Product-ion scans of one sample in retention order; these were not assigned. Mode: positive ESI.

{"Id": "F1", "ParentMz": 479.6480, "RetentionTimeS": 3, "mz": [112.895,114.891,77.036,91.053,107.049,122.923,67.027,146.097,79.052,93.068], "intensity": [1.00,0.49,0.46,0.30,0.20,0.17,0.16,0.15,0.12,0.11]}

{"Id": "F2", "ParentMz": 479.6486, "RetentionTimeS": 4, "mz": [112.895,114.892,77.039,91.054,107.049,67.027,146.097,79.053,122.923,93.068], "intensity": [1.00,0.42,0.36,0.28,0.25,0.17,0.16,0.15,0.14,0.09]}

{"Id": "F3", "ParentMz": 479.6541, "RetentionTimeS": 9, "mz": [112.895,77.036,114.892,91.054,107.049,122.923,79.053,67.027,146.097,72.937], "intensity": [1.00,0.39,0.36,0.34,0.24,0.16,0.14,0.13,0.12,0.08]}

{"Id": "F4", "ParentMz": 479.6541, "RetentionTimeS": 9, "mz": [112.895,77.036,114.892,91.054,107.049,67.027,122.923,146.097,79.053,93.068], "intensity": [1.00,0.38,0.38,0.34,0.23,0.16,0.14,0.11,0.10,0.09]}

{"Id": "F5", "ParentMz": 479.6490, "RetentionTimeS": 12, "mz": [112.895,114.892,77.036,91.054,107.049,122.923,146.093,79.053,67.027,93.068], "intensity": [1.00,0.45,0.39,0.32,0.17,0.15,0.15,0.13,0.11,0.07]}

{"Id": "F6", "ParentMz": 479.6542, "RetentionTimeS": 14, "mz": [112.895,114.892,77.039,91.054,107.049,122.923,79.053,67.027,146.097,148.111], "intensity": [1.00,0.43,0.35,0.28,0.20,0.15,0.12,0.11,0.11,0.08]}

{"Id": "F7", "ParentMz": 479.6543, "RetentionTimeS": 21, "mz": [112.895,114.892,77.036,91.054,107.049,146.097,67.027,79.053,122.923,93.068], "intensity": [1.00,0.39,0.33,0.25,0.20,0.15,0.13,0.13,0.09,0.07]}

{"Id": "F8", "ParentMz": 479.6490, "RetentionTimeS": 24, "mz": [112.895,114.892,77.036,91.054,107.049,122.923,79.053,146.097,67.027,93.068], "intensity": [1.00,0.41,0.37,0.27,0.23,0.15,0.13,0.13,0.13,0.10]}

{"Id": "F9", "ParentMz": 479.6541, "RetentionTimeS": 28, "mz": [112.895,114.892,77.036,91.054,107.049,146.097,67.027,122.923,79.053,93.068], "intensity": [1.00,0.43,0.37,0.23,0.23,0.14,0.14,0.13,0.09,0.08]}

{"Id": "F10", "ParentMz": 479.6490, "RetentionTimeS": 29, "mz": [112.895,77.039,114.892,91.054,107.049,67.027,146.097,122.923,79.053,93.068], "intensity": [1.00,0.42,0.41,0.29,0.21,0.14,0.13,0.13,0.11,0.08]}

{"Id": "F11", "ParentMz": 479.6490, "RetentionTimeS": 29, "mz": [112.895,114.892,77.039,91.054,107.049,67.027,122.923,146.097,79.053,93.068], "intensity": [1.00,0.44,0.37,0.29,0.20,0.15,0.13,0.12,0.10,0.08]}

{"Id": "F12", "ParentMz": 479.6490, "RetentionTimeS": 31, "mz": [112.895,114.892,77.039,91.054,107.049,79.053,122.923,67.027,146.093,93.068], "intensity": [1.00,0.48,0.38,0.26,0.25,0.15,0.15,0.15,0.15,0.08]}

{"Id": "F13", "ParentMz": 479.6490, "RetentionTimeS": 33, "mz": [112.895,114.892,77.036,91.054,107.049,146.097,122.923,67.027,79.053,93.068], "intensity": [1.00,0.47,0.41,0.31,0.19,0.16,0.15,0.14,0.10,0.10]}

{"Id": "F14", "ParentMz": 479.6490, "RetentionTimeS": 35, "mz": [112.895,114.892,77.036,91.054,107.049,122.923,67.027,79.053,146.093,148.111], "intensity": [1.00,0.45,0.38,0.33,0.23,0.18,0.15,0.14,0.12,0.07]}

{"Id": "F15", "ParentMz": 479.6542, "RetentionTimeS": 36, "mz": [112.895,114.892,77.039,91.054,107.049,146.093,93.068,67.027,122.923,79.053], "intensity": [1.00,0.45,0.40,0.28,0.25,0.12,0.11,0.11,0.11,0.10]}

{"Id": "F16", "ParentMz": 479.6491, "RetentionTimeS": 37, "mz": [112.895,114.892,77.036,91.054,107.049,146.093,67.027,79.053,122.923,93.068], "intensity": [1.00,0.52,0.41,0.34,0.23,0.16,0.15,0.13,0.13,0.09]}

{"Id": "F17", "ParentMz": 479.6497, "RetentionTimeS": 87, "mz": [80.049,180.119,101.077,81.055,181.123,146.060,190.122,86.059,100.071,127.072], "intensity": [1.00,0.87,0.34,0.16,0.11,0.08,0.07,0.06,0.06,0.06]}

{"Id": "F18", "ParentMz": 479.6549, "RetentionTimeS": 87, "mz": [80.049,180.119,101.077,81.055,181.123,146.060,100.071,118.064,80.074,80.099], "intensity": [1.00,0.82,0.33,0.14,0.10,0.08,0.05,0.04,0.04,0.04]}

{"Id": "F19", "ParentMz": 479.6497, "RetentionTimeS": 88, "mz": [80.049,180.123,101.077,81.055,181.123,146.060,100.071,118.064,80.099,180.174], "intensity": [1.00,0.88,0.36,0.16,0.10,0.09,0.05,0.05,0.04,0.04]}

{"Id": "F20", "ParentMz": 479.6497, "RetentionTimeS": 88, "mz": [80.049,101.077,73.085,81.055,80.083,80.099,91.054,118.064,117.056], "intensity": [1.00,0.17,0.12,0.11,0.04,0.04,0.03,0.03,0.02]}

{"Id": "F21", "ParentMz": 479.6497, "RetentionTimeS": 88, "mz": [80.049,180.123,101.077,81.055,181.123,146.060,100.071,118.064,180.174,80.083], "intensity": [1.00,0.91,0.41,0.19,0.12,0.11,0.06,0.05,0.04,0.04]}

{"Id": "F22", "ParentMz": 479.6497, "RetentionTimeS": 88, "mz": [80.049,101.077,73.085,81.055,80.083,80.099,118.064,91.054,117.056], "intensity": [1.00,0.19,0.14,0.13,0.05,0.04,0.03,0.03,0.02]}

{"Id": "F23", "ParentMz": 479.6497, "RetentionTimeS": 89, "mz": [80.049,180.123,101.077,81.055,181.123,146.060,100.071,118.064,80.083,180.174], "intensity": [1.00,0.91,0.44,0.20,0.12,0.11,0.06,0.05,0.05,0.05]}

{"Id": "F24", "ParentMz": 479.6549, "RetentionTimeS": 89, "mz": [80.049,101.077,73.085,81.055,80.083,80.099,118.064,91.054,117.056,78.032], "intensity": [1.00,0.20,0.15,0.14,0.05,0.04,0.03,0.03,0.02,0.02]}

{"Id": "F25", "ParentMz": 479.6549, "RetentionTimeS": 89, "mz": [80.049,180.123,101.077,81.055,181.123,146.060,100.071,118.064,180.174,80.083], "intensity": [1.00,0.92,0.45,0.20,0.12,0.12,0.07,0.05,0.05,0.05]}

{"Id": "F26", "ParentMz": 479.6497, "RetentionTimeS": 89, "mz": [80.049,101.077,73.085,81.055,80.083,80.099,118.064,91.054,117.056,78.032], "intensity": [1.00,0.20,0.15,0.13,0.05,0.05,0.03,0.03,0.02,0.02]}

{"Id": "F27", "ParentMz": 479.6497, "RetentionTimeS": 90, "mz": [80.049,180.123,101.077,81.055,181.123,146.060,100.071,118.064,80.083,180.174], "intensity": [1.00,0.93,0.43,0.20,0.12,0.12,0.06,0.06,0.05,0.05]}

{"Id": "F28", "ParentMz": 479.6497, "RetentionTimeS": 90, "mz": [80.049,101.077,73.085,81.055,80.083,80.099,118.064,91.054,117.056,78.032], "intensity": [1.00,0.20,0.14,0.13,0.05,0.04,0.03,0.03,0.02,0.02]}

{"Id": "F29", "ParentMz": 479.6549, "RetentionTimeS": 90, "mz": [80.049,180.123,101.077,81.055,146.060,181.123,100.071,118.064,80.083,180.174], "intensity": [1.00,0.92,0.42,0.19,0.11,0.11,0.06,0.05,0.04,0.04]}

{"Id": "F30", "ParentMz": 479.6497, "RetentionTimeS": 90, "mz": [80.049,101.077,73.085,81.055,80.083,80.099,118.064,91.054,117.056], "intensity": [1.00,0.19,0.14,0.12,0.05,0.04,0.03,0.03,0.02]}

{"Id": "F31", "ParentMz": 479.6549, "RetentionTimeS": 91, "mz": [80.049,180.123,101.077,81.055,181.123,146.060,100.071,118.064,180.174,80.083], "intensity": [1.00,0.90,0.40,0.17,0.11,0.10,0.06,0.05,0.04,0.04]}

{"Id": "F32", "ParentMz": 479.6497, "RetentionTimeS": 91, "mz": [80.049,101.077,73.085,81.055,80.083,80.099,91.054,118.064,117.056], "intensity": [1.00,0.16,0.12,0.11,0.04,0.04,0.03,0.03,0.02]}

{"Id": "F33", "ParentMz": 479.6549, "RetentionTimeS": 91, "mz": [80.049,180.123,101.077,81.055,181.123,146.060,100.071,118.064,180.174,80.099], "intensity": [1.00,0.88,0.37,0.16,0.10,0.10,0.05,0.04,0.04,0.04]}

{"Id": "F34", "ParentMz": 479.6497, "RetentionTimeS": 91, "mz": [80.049,101.077,73.085,81.055,80.099,80.083,91.054,118.064], "intensity": [1.00,0.16,0.11,0.10,0.04,0.04,0.03,0.02]}

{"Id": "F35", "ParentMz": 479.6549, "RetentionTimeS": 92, "mz": [80.049,180.123,101.077,81.055,146.060,181.123,100.071,118.064,80.099,180.174], "intensity": [1.00,0.85,0.34,0.15,0.09,0.09,0.05,0.04,0.04,0.04]}

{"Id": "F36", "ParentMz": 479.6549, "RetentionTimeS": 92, "mz": [80.049,180.119,101.077,81.055,181.123,146.060,100.071,118.064,80.074,180.160], "intensity": [1.00,0.85,0.33,0.14,0.09,0.09,0.05,0.04,0.04,0.04]}

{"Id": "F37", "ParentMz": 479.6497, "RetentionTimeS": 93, "mz": [80.049,180.119,101.077,81.055,181.123,146.060,100.071,80.074,118.064,80.099], "intensity": [1.00,0.83,0.32,0.13,0.09,0.08,0.05,0.04,0.04,0.04]}

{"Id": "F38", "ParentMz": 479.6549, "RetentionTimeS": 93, "mz": [80.049,180.119,101.077,81.055,181.123,146.060,118.064,100.071,80.074,80.099], "intensity": [1.00,0.83,0.32,0.14,0.09,0.09,0.05,0.04,0.04,0.04]}

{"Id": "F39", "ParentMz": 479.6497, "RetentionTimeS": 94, "mz": [80.049,180.119,101.077,81.055,146.060,181.123,100.071,118.064,180.160,80.074], "intensity": [1.00,0.89,0.32,0.14,0.09,0.08,0.05,0.05,0.04,0.04]}

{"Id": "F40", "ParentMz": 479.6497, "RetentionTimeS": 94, "mz": [80.049,180.119,101.077,81.055,181.123,146.060,100.071,118.064,80.074,180.160], "intensity": [1.00,0.88,0.33,0.14,0.09,0.09,0.05,0.05,0.04,0.03]}

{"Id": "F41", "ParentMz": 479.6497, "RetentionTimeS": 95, "mz": [80.049,180.119,101.077,81.055,181.123,146.060,100.071,118.064,80.074,80.099], "intensity": [1.00,0.89,0.34,0.14,0.09,0.09,0.05,0.05,0.04,0.03]}

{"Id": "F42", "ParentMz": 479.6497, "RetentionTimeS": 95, "mz": [80.049,180.119,101.077,81.055,146.060,181.123,100.071,118.064,80.074,80.099], "intensity": [1.00,0.83,0.34,0.13,0.09,0.08,0.05,0.05,0.03,0.03]}

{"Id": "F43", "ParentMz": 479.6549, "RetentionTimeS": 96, "mz": [80.049,180.119,101.077,81.055,181.123,146.060,100.071,118.064,121.052,91.054], "intensity": [1.00,0.91,0.35,0.15,0.09,0.09,0.05,0.05,0.04,0.04]}

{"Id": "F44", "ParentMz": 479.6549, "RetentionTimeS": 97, "mz": [80.049,180.119,101.077,81.055,181.123,146.060,100.071,118.064,91.054,121.052], "intensity": [1.00,0.86,0.33,0.13,0.11,0.08,0.06,0.05,0.04,0.03]}

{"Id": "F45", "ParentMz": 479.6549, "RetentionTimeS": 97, "mz": [80.049,180.119,101.077,81.055,146.060,181.123,118.064,100.071,91.054,121.052], "intensity": [1.00,0.84,0.32,0.13,0.09,0.09,0.06,0.04,0.04,0.04]}

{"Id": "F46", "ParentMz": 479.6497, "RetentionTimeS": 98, "mz": [80.049,180.119,101.077,81.055,181.123,146.060,100.071,121.052,118.064,91.054], "intensity": [1.00,0.86,0.32,0.14,0.09,0.08,0.05,0.05,0.05,0.04]}

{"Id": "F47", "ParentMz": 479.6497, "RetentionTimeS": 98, "mz": [80.049,180.119,101.077,81.055,146.060,181.123,91.054,89.058,100.071,121.052], "intensity": [1.00,0.92,0.32,0.16,0.09,0.08,0.06,0.06,0.06,0.05]}

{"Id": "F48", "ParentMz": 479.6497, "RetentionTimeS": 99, "mz": [80.049,180.119,101.077,81.055,181.123,89.058,146.060,261.131,100.071,121.052], "intensity": [1.00,0.88,0.34,0.14,0.09,0.09,0.09,0.06,0.05,0.05]}

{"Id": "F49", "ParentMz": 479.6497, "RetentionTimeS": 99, "mz": [80.049,180.119,101.077,81.055,89.058,146.060,261.131,181.123,91.054,121.052], "intensity": [1.00,0.87,0.35,0.14,0.10,0.10,0.10,0.09,0.06,0.05]}

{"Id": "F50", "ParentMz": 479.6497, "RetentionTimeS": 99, "mz": [80.049,101.077,91.054,81.055,77.039,73.085,70.065,79.053,65.038,82.064], "intensity": [1.00,0.13,0.10,0.09,0.09,0.08,0.05,0.05,0.04,0.04]}

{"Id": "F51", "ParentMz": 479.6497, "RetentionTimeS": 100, "mz": [80.049,180.119,101.077,81.055,89.058,146.060,181.123,261.131,121.052,100.071], "intensity": [1.00,0.87,0.34,0.16,0.11,0.10,0.08,0.08,0.07,0.05]}

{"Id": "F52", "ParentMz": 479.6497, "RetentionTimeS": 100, "mz": [80.049,101.077,91.054,77.036,73.085,81.055,79.053,70.065,65.038,67.053], "intensity": [1.00,0.12,0.11,0.09,0.08,0.08,0.05,0.05,0.04,0.04]}

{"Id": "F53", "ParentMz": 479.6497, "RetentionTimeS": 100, "mz": [80.049,180.119,101.077,81.055,146.060,89.058,181.123,121.052,100.071,261.131], "intensity": [1.00,0.83,0.34,0.15,0.11,0.10,0.09,0.08,0.07,0.06]}

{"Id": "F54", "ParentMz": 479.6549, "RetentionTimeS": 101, "mz": [80.049,180.119,101.077,81.055,89.058,146.060,181.123,121.052,93.068,100.071], "intensity": [1.00,0.85,0.36,0.13,0.09,0.09,0.09,0.07,0.07,0.06]}

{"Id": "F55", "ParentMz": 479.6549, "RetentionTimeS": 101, "mz": [80.049,101.077,91.054,77.039,73.085,81.055,70.065,79.053,65.038,107.049], "intensity": [1.00,0.13,0.11,0.10,0.08,0.08,0.06,0.06,0.05,0.04]}

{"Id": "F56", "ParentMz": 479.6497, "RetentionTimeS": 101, "mz": [80.049,101.077,77.036,91.054,81.055,73.085,70.065,79.053,107.049,65.038], "intensity": [1.00,0.12,0.11,0.09,0.09,0.09,0.06,0.05,0.05,0.04]}

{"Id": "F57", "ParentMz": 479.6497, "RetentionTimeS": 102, "mz": [80.049,91.054,101.077,77.036,81.055,73.082,70.065,79.053,107.049,68.048], "intensity": [1.00,0.13,0.12,0.12,0.10,0.08,0.07,0.07,0.05,0.05]}

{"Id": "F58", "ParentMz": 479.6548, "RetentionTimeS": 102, "mz": [80.049,77.036,91.054,101.077,81.055,73.082,70.065,79.053,65.038,82.064], "intensity": [1.00,0.14,0.12,0.11,0.09,0.08,0.07,0.06,0.05,0.05]}

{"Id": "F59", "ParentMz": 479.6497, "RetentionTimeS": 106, "mz": [80.049,180.119,101.077,81.055,121.052,93.068,181.123,135.045,146.060,79.053], "intensity": [1.00,0.87,0.31,0.16,0.14,0.13,0.10,0.10,0.10,0.09]}

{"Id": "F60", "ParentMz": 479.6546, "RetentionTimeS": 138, "mz": [179.117,180.119,80.049,98.057,121.052,86.058,91.054,93.068,121.063,101.077], "intensity": [1.00,0.26,0.23,0.14,0.10,0.09,0.08,0.08,0.07,0.07]}

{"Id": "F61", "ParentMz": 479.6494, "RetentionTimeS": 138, "mz": [179.117,180.119,80.049,98.057,70.065,121.052,86.058,135.045,91.054,121.063], "intensity": [1.00,0.24,0.15,0.15,0.07,0.06,0.06,0.06,0.06,0.06]}

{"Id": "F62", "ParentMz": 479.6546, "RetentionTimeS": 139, "mz": [179.117,180.119,98.057,80.049,86.058,70.065,121.052,121.063,135.045,93.068], "intensity": [1.00,0.21,0.13,0.10,0.06,0.06,0.05,0.05,0.04,0.04]}

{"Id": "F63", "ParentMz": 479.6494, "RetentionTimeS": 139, "mz": [179.117,180.119,98.061,80.049,86.058,70.065,93.068,135.041,95.047,121.052], "intensity": [1.00,0.17,0.12,0.09,0.05,0.05,0.04,0.04,0.04,0.04]}

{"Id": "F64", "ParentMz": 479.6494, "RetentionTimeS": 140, "mz": [179.117,180.119,98.057,80.049,86.058,70.065,121.052,135.045,121.063,127.072], "intensity": [1.00,0.16,0.11,0.07,0.06,0.05,0.04,0.04,0.03,0.03]}

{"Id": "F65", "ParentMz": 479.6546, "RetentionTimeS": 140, "mz": [179.117,180.119,98.061,80.049,86.058,70.065,121.052,85.076,127.072,93.068], "intensity": [1.00,0.16,0.11,0.07,0.06,0.05,0.04,0.04,0.04,0.03]}

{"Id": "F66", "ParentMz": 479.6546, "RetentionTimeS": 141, "mz": [179.117,180.119,98.061,80.049,70.065,86.058,121.052,85.076,127.072,91.054], "intensity": [1.00,0.15,0.12,0.07,0.06,0.06,0.04,0.04,0.03,0.03]}

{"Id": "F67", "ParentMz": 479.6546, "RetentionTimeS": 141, "mz": [179.117,180.119,98.061,80.049,86.058,70.065,121.052,135.045,85.076,93.068], "intensity": [1.00,0.18,0.13,0.08,0.06,0.06,0.05,0.04,0.04,0.04]}

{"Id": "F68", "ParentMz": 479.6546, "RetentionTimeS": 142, "mz": [179.117,180.119,98.057,80.049,70.065,86.058,121.052,93.068,135.045,127.072], "intensity": [1.00,0.18,0.13,0.10,0.07,0.07,0.05,0.05,0.05,0.05]}

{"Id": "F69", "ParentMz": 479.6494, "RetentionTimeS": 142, "mz": [179.117,180.119,98.061,80.049,70.065,121.052,86.058,93.068,135.045,91.054], "intensity": [1.00,0.21,0.15,0.13,0.09,0.08,0.08,0.08,0.06,0.06]}

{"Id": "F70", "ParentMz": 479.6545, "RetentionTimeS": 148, "mz": [89.058,180.119,80.049,179.117,121.052,135.045,93.068,91.054,77.036,121.063], "intensity": [1.00,0.97,0.95,0.94,0.87,0.86,0.80,0.79,0.70,0.70]}

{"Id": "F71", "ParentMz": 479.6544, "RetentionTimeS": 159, "mz": [98.057,121.052,69.033,289.163,79.053,135.045,91.054,353.111,93.068,80.049], "intensity": [1.00,0.90,0.85,0.83,0.77,0.71,0.71,0.70,0.70,0.69]}

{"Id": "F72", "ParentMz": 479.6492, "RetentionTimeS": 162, "mz": [91.054,69.033,93.068,121.052,121.063,79.053,98.061,135.045,80.049,180.118], "intensity": [1.00,0.98,0.95,0.88,0.83,0.78,0.68,0.68,0.68,0.65]}

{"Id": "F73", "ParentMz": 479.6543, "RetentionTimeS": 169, "mz": [91.054,256.065,121.052,152.107,69.033,121.063,98.061,135.045,105.069,156.086], "intensity": [1.00,0.76,0.68,0.65,0.64,0.60,0.58,0.58,0.55,0.54]}

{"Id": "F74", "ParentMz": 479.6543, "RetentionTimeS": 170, "mz": [91.054,152.107,256.065,69.033,121.052,134.094,98.061,93.068,79.053,119.085], "intensity": [1.00,0.96,0.93,0.78,0.72,0.68,0.65,0.62,0.57,0.53]}

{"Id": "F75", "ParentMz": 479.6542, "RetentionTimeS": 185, "mz": [178.087,86.058,69.033,91.054,71.059,93.068,121.052,124.076,121.063,98.057], "intensity": [1.00,0.88,0.81,0.76,0.73,0.71,0.67,0.57,0.57,0.57]}

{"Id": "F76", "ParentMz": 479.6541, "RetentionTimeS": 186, "mz": [69.033,86.058,178.087,93.068,91.054,121.052,71.059,121.063,98.057,124.076], "intensity": [1.00,0.89,0.88,0.79,0.75,0.73,0.66,0.60,0.58,0.57]}

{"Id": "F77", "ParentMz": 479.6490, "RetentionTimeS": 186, "mz": [91.054,69.033,86.058,121.052,178.087,105.069,93.068,121.063,79.053,135.045], "intensity": [1.00,0.88,0.83,0.77,0.72,0.70,0.68,0.67,0.66,0.59]}

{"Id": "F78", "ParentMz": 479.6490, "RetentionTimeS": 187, "mz": [69.033,91.054,93.068,121.052,86.058,105.069,121.063,79.053,135.045,98.057], "intensity": [1.00,0.93,0.89,0.84,0.69,0.63,0.62,0.61,0.54,0.53]}

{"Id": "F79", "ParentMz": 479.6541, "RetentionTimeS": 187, "mz": [91.054,121.052,86.058,93.068,69.033,121.063,105.069,135.053,79.053,135.045], "intensity": [1.00,0.97,0.93,0.90,0.86,0.79,0.75,0.65,0.65,0.64]}

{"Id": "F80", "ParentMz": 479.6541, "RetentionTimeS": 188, "mz": [93.068,121.052,91.054,65.038,121.063,69.033,86.058,135.053,105.069,79.053], "intensity": [1.00,0.99,0.98,0.85,0.84,0.81,0.78,0.77,0.71,0.70]}

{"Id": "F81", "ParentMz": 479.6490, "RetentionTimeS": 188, "mz": [93.068,65.038,135.053,91.054,121.052,69.033,121.063,79.053,86.058,80.049], "intensity": [1.00,0.84,0.78,0.73,0.67,0.65,0.65,0.62,0.55,0.52]}

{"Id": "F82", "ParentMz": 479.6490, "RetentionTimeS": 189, "mz": [135.053,65.038,93.068,91.054,86.058,121.052,98.057,105.069,108.068,146.060], "intensity": [1.00,0.89,0.85,0.82,0.73,0.73,0.62,0.61,0.56,0.55]}

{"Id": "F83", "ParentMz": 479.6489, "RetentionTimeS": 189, "mz": [135.053,93.068,91.054,65.038,98.061,86.058,149.068,121.052,108.068,146.060], "intensity": [1.00,0.84,0.82,0.80,0.77,0.74,0.73,0.71,0.68,0.59]}

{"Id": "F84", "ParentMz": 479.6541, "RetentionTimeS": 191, "mz": [135.053,98.061,91.054,93.068,65.038,149.072,121.052,86.058,105.069,121.063], "intensity": [1.00,0.88,0.81,0.78,0.73,0.72,0.70,0.70,0.64,0.62]}

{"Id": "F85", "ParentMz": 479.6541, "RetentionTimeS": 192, "mz": [98.057,135.053,93.068,91.054,65.038,105.069,149.068,121.063,121.052,86.058], "intensity": [1.00,0.96,0.81,0.77,0.73,0.68,0.67,0.62,0.61,0.57]}

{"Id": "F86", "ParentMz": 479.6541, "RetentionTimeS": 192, "mz": [98.057,93.068,86.058,121.063,135.053,91.054,121.052,105.069,99.043,79.053], "intensity": [1.00,0.89,0.84,0.80,0.78,0.77,0.75,0.69,0.60,0.58]}

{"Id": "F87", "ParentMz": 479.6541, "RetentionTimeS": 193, "mz": [93.068,86.058,91.054,98.057,135.053,121.052,143.054,121.063,119.085,135.045], "intensity": [1.00,0.94,0.90,0.85,0.84,0.78,0.71,0.64,0.61,0.60]}

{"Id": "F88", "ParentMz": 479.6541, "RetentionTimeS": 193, "mz": [143.054,91.054,93.068,121.052,98.057,86.058,105.069,121.063,166.084,77.036], "intensity": [1.00,0.86,0.71,0.70,0.62,0.62,0.55,0.53,0.49,0.49]}

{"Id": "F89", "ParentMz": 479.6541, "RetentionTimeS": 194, "mz": [143.054,91.054,93.068,121.052,86.058,98.061,135.045,79.053,105.069,119.085], "intensity": [1.00,0.79,0.75,0.62,0.61,0.59,0.55,0.53,0.52,0.51]}

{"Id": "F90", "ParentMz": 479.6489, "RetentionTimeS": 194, "mz": [143.054,91.054,121.052,105.069,121.063,93.068,86.058,135.045,119.085,99.043], "intensity": [1.00,0.74,0.72,0.65,0.63,0.60,0.55,0.52,0.51,0.50]}

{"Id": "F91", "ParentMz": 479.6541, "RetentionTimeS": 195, "mz": [91.054,143.054,121.052,93.068,121.063,103.075,105.069,86.058,77.036,135.045], "intensity": [1.00,0.95,0.77,0.77,0.71,0.70,0.66,0.63,0.54,0.53]}

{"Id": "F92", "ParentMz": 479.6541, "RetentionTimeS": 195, "mz": [103.075,91.054,93.068,105.069,121.063,79.053,143.054,121.052,86.058,135.041], "intensity": [1.00,1.00,0.92,0.88,0.87,0.80,0.78,0.76,0.67,0.63]}

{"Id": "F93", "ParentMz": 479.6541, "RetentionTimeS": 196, "mz": [103.075,91.054,121.052,93.068,121.063,105.069,99.043,79.053,135.045,119.085], "intensity": [1.00,0.93,0.84,0.81,0.80,0.77,0.64,0.62,0.53,0.52]}

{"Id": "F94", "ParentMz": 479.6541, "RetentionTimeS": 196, "mz": [91.054,103.075,121.052,93.068,121.063,105.069,79.053,99.043,135.041,140.070], "intensity": [1.00,0.82,0.78,0.77,0.76,0.66,0.59,0.56,0.54,0.52]}

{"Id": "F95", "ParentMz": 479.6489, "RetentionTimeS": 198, "mz": [140.070,198.095,112.077,91.054,93.068,141.075,121.048,105.069,99.043,121.063], "intensity": [1.00,0.65,0.16,0.09,0.08,0.08,0.08,0.07,0.07,0.07]}

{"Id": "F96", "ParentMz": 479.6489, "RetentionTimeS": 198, "mz": [140.070,198.095,112.077,141.075,199.099,91.054,93.068,140.107,121.048,140.119], "intensity": [1.00,0.65,0.13,0.06,0.06,0.05,0.04,0.04,0.03,0.03]}

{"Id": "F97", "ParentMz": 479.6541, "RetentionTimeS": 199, "mz": [140.070,198.095,112.077,141.075,199.099,140.107,140.119,140.136,70.048,198.173], "intensity": [1.00,0.70,0.15,0.07,0.05,0.04,0.04,0.03,0.03,0.02]}

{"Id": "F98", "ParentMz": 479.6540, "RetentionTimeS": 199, "mz": [140.070,198.095,112.077,141.075,199.099,140.107,140.119,140.136,70.048,198.173], "intensity": [1.00,0.68,0.14,0.06,0.05,0.05,0.04,0.04,0.03,0.02]}

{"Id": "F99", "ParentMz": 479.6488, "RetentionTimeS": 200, "mz": [140.074,198.095,112.077,141.075,199.099,140.119,140.136,70.048,198.154,198.173], "intensity": [1.00,0.68,0.15,0.06,0.05,0.05,0.04,0.03,0.03,0.03]}

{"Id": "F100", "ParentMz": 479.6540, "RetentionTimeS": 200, "mz": [140.074,198.095,112.077,198.124,141.075,199.099,140.119,140.136,70.048,198.154], "intensity": [1.00,0.66,0.15,0.06,0.06,0.05,0.05,0.04,0.03,0.03]}

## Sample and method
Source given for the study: Water
Sample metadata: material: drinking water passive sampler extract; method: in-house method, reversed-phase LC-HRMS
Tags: Network
